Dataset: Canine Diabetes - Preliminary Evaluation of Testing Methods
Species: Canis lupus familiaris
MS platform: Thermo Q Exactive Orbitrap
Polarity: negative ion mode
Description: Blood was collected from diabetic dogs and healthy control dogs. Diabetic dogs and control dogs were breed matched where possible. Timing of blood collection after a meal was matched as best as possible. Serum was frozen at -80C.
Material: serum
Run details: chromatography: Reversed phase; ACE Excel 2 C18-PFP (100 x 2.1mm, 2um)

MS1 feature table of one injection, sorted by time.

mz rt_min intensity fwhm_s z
232.9144 1.13 4.8e4 10 -
186.9295 1.13 3.8e4 10 -
138.0308 1.13 3.7e4 6 -
203.1037 1.13 3.3e4 4 -
248.8998 1.13 3.2e4 9 -
145.0618 1.14 2.8e5 4 -
187.0225 1.14 1.9e5 3 -
163.0612 1.14 1.8e5 6 -
231.0122 1.14 1.0e5 4 -
248.9928 1.14 5.8e4 3 -
320.9140 1.14 5.5e4 13 -
170.8332 1.14 4.6e4 6 -
115.0400 1.15 2.0e5 10 -
130.0509 1.15 5.9e4 4 -
159.0047 1.15 4.9e4 2 -
203.0672 1.17 2.9e5 3 -
155.0098 1.17 2.5e5 4 -
169.0617 1.17 2.4e5 3 -
112.9988 1.17 2.3e5 716 -
111.0199 1.17 1.1e5 4 -
150.9628 1.17 7.8e4 13 -
293.0628 1.17 4.6e4 2 -
235.0389 1.18 3.4e5 4 -
192.0336 1.18 2.3e5 8 -
158.0456 1.18 1.4e5 4 -
161.0091 1.18 1.4e5 5 -
375.0223 1.18 1.4e5 6 -
236.0598 1.18 1.0e5 3 -
323.0285 1.18 1.0e5 3 -
93.0076 1.18 7.7e4 24 -
228.0488 1.18 3.4e4 3 -
232.9748 1.19 4.0e5 11 -
269.0252 1.19 2.0e5 6 -
269.0875 1.19 1.6e5 6 -
224.9992 1.19 1.5e5 4 -
220.9758 1.19 1.4e5 7 -
270.9438 1.19 1.2e5 7 -
231.9672 1.19 1.2e5 4 -
228.9967 1.19 9.2e4 4 -
268.9776 1.19 7.5e4 6 -
